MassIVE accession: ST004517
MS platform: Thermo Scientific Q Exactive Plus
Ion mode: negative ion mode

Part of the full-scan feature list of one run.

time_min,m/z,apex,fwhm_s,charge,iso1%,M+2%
14.04,373.275,4.2e5,2,1,29,-
14.04,441.263,1.8e5,2,1,25,-
14.04,747.559,1.7e5,2,-,-,-
14.04,146.939,1.0e5,5,-,-,-
14.05,395.150,1.6e5,3,-,-,-
14.05,433.332,8.2e4,3,1,25,-
14.07,257.213,4.5e5,3,1,15,-
14.07,451.328,1.2e5,3,1,22,-
14.07,326.234,1.1e5,3,-,-,-
14.07,477.154,1.0e5,3,-,-,-
14.08,365.231,8.5e5,3,1,19,-
14.08,333.221,4.5e5,3,1,22,30
14.08,393.229,4.5e5,3,1,23,-
14.08,397.169,3.6e5,3,1,26,-
14.08,595.495,2.7e5,3,-,-,-
14.08,433.219,2.0e5,3,1,21,-
14.08,484.177,1.1e5,3,-,-,-
14.08,523.365,1.0e5,5,-,-,-
14.08,443.174,9.0e4,4,1,28,32
14.08,416.143,8.3e4,3,-,-,-
14.09,295.228,1.3e5,3,1,14,101
14.11,101.981,3.3e5,21,-,-,-
14.11,271.228,3.0e5,3,1,17,-
14.13,190.929,2.0e5,20,-,-,-
14.13,305.176,9.3e4,4,-,-,-
14.14,521.333,1.7e5,3,1,28,-
14.14,326.234,1.1e5,3,1,21,-
14.14,146.939,9.8e4,20,-,-,-
14.14,568.362,8.7e4,5,1,33,-
14.14,961.649,8.0e4,15,1,50,20
14.15,349.202,6.3e5,3,1,22,-
14.15,106.041,1.8e5,2,-,-,-
14.15,386.237,9.4e4,6,1,25,-
14.16,220.147,8.5e5,3,1,13,-
14.16,890.761,4.0e5,3,1,63,20
14.16,841.719,1.1e5,3,1,52,38
14.16,868.739,1.0e5,3,1,58,-
14.16,919.740,9.7e4,2,1,56,14
14.16,212.937,7.4e4,10,-,-,-
14.17,375.276,9.3e4,3,1,24,-
14.18,447.064,3.5e5,2,1,33,22
14.18,339.216,3.7e5,2,1,18,-
14.18,378.226,1.7e5,2,1,20,-
14.18,475.318,1.5e5,4,1,32,-
14.18,419.302,1.0e5,3,-,-,-
14.18,356.245,9.1e4,2,1,20,-
14.20,514.329,2.4e5,5,1,32,5
14.20,373.163,7.8e5,3,1,20,3
14.20,507.369,6.9e5,3,1,30,-
14.20,461.364,3.9e5,4,1,28,6
14.20,412.174,3.5e5,3,1,19,-
14.20,351.182,1.3e5,3,1,20,-
14.20,441.151,1.1e5,3,1,22,-
14.20,546.380,9.3e4,3,1,34,-
14.22,477.344,2.7e5,4,1,29,-
14.23,151.997,2.5e5,21,-,-,-
14.23,325.275,2.3e5,3,1,20,-
14.23,180.973,1.5e5,21,-,-,-
14.23,287.972,1.3e5,11,-,-,-
14.23,248.961,1.2e5,10,-,-,-
14.23,516.355,1.2e5,4,1,27,-
14.23,185.950,8.2e4,10,-,-,-
14.26,523.365,2.6e5,4,1,31,-
14.26,562.375,1.2e5,4,1,30,-
14.26,539.261,8.5e4,3,1,31,-
14.26,583.350,8.4e4,4,-,-,-
14.26,471.273,5.5e5,3,1,30,5
14.26,510.284,4.7e5,3,1,30,-
14.26,765.648,3.5e5,3,1,50,13
14.26,483.273,2.2e5,7,1,24,5
14.26,804.660,2.0e5,3,1,52,-
14.26,439.262,1.8e5,3,-,-,-
14.26,466.281,1.1e5,3,-,-,-
14.26,782.639,8.2e4,3,1,53,-
14.26,447.348,8.2e4,4,-,-,-
14.26,149.061,7.5e4,3,-,-,-
14.28,313.275,4.9e5,3,1,20,-
14.28,493.354,2.2e5,4,1,32,-
14.28,521.334,2.1e5,3,1,31,-
14.28,560.344,1.2e5,3,-,-,-
14.28,464.315,9.2e4,4,1,19,-
14.28,539.323,8.3e4,3,-,-,-
14.29,356.187,1.7e5,3,-,-,-
14.31,591.319,1.8e5,3,1,35,6
14.31,312.255,1.8e5,3,1,20,-
14.31,479.338,7.3e4,3,1,38,-
14.31,84.991,7.2e5,24,-,-,-
14.32,495.296,8.8e4,2,1,30,-
14.33,482.303,5.2e5,9,-,-,-
14.33,497.258,1.3e5,6,1,30,-
14.33,606.242,1.0e5,3,1,40,20
14.35,389.306,8.5e4,3,1,24,-
14.35,124.002,7.8e5,22,-,-,-
14.37,621.521,3.0e5,18,1,50,10
14.38,439.285,9.5e4,3,1,25,-
14.39,191.008,4.2e5,20,1,7,-
14.39,298.006,1.8e5,19,1,9,-
14.39,152.978,1.7e5,10,-,-,-
14.39,173.979,1.5e5,21,-,-,-
14.39,451.270,1.3e5,3,1,25,-
